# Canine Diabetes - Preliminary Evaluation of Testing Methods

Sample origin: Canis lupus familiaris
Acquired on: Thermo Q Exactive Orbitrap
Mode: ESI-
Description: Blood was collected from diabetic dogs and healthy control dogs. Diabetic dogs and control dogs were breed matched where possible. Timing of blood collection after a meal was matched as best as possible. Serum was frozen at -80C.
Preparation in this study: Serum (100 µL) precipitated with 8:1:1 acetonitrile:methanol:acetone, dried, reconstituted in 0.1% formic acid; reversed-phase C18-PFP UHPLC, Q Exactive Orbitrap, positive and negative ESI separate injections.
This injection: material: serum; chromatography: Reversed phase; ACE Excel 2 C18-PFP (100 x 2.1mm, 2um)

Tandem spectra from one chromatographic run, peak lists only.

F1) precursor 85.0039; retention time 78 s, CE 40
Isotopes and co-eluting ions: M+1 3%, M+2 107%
MZ:
57.9928 85.0039
I(rel):
6 100

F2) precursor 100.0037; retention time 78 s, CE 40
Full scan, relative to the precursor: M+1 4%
MZ:
71.0134 72.9925 100.0037
I(rel):
1 100 11

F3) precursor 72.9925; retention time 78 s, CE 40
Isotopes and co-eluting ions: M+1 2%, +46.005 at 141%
MZ:
72.9926
I(rel):
100

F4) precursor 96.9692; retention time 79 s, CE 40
MZ:
78.9585 79.9569
I(rel):
100 30

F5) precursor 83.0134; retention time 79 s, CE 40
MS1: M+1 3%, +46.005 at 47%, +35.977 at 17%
MZ:
55.0182 83.0139
I(rel):
84 100

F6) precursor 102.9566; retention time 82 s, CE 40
MZ:
57.0340 59.0132 74.9617 75.0038 83.0449 92.0841 94.8810
I(rel):
4 100 2 2 2 4 2

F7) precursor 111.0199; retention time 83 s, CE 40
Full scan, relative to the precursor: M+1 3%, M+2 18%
MZ:
78.9587 111.0199
I(rel):
1 100

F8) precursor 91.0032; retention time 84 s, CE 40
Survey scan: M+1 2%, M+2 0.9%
MZ:
54.9370 60.9925 61.9959 62.9967
I(rel):
16 90 26 100

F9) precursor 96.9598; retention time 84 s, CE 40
MZ:
78.9585 79.9570 96.9599
I(rel):
12 4 100

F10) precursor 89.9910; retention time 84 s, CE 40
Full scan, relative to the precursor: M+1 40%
MZ:
60.9924 61.9958 89.9910
I(rel):
100 5 5

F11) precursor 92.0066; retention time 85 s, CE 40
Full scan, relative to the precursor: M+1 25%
MZ:
60.9924 62.9968 65.0139 66.9700 72.9925
I(rel):
6 38 100 4 15

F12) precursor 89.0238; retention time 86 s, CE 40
MZ:
60.9924 89.0241
I(rel):
100 20

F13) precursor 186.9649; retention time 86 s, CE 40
MZ:
60.9926 78.9585 88.9877 96.9599 141.8681 142.9399
I(rel):
22 6 100 79 4 8

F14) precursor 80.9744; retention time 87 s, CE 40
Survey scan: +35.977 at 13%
MZ:
66.8298 69.0967 69.9885
I(rel):
78 100 87

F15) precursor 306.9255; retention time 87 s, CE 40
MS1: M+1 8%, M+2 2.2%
MZ:
90.9711 144.9456 216.9306
I(rel):
28 100 12

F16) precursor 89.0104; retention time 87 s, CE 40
MZ:
60.9924
I(rel):
100

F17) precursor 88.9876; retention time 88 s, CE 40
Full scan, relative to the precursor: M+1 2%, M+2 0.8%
MZ:
60.9924 88.9876
I(rel):
100 67

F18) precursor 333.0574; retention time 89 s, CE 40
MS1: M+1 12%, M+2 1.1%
MZ:
54.0564 56.0537 60.9925 88.9877
I(rel):
1 1 23 100

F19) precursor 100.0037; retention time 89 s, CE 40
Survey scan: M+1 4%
MZ:
72.9925 100.0038
I(rel):
100 11

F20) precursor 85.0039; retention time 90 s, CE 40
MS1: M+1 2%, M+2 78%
MZ:
57.9927 85.0039
I(rel):
5 100

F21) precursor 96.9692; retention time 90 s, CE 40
MZ:
78.9585 79.9569
I(rel):
100 42

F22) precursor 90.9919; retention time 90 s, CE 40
MZ:
60.9926 61.9960 62.9968 72.9926 90.9922
I(rel):
90 37 100 31 88

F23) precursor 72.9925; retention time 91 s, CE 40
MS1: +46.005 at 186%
MZ:
72.0085 72.9925
I(rel):
2 100

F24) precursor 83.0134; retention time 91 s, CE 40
MZ:
55.0181 68.0008 83.0137
I(rel):
73 13 100

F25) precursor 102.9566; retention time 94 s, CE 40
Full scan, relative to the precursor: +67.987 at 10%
MZ:
57.0338 59.0132 74.0243 75.0085 79.9370 85.0298 92.0866
I(rel):
10 100 3 3 3 3 3

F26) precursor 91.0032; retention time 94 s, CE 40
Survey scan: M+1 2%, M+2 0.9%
MZ:
60.9926 61.9960 62.9966 72.9925
I(rel):
76 34 100 28

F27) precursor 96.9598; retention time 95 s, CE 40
MZ:
78.9585 79.9570 96.9599
I(rel):
8 4 100

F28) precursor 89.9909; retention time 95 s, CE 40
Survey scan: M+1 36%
MZ:
60.9924 61.9958 89.9910
I(rel):
100 4 5

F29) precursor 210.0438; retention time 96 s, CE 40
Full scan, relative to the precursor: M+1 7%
MZ:
59.0130 79.9571 80.9643 85.0294 88.9878 92.0853 96.9600 98.9559 106.9808 118.9424 120.9383 124.0076 152.0023 156.9395 210.0441
I(rel):
10 33 9 6 8 8 56 7 21 100 9 75 11 9 50

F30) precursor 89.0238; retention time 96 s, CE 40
MZ:
60.9924 89.0241
I(rel):
100 8
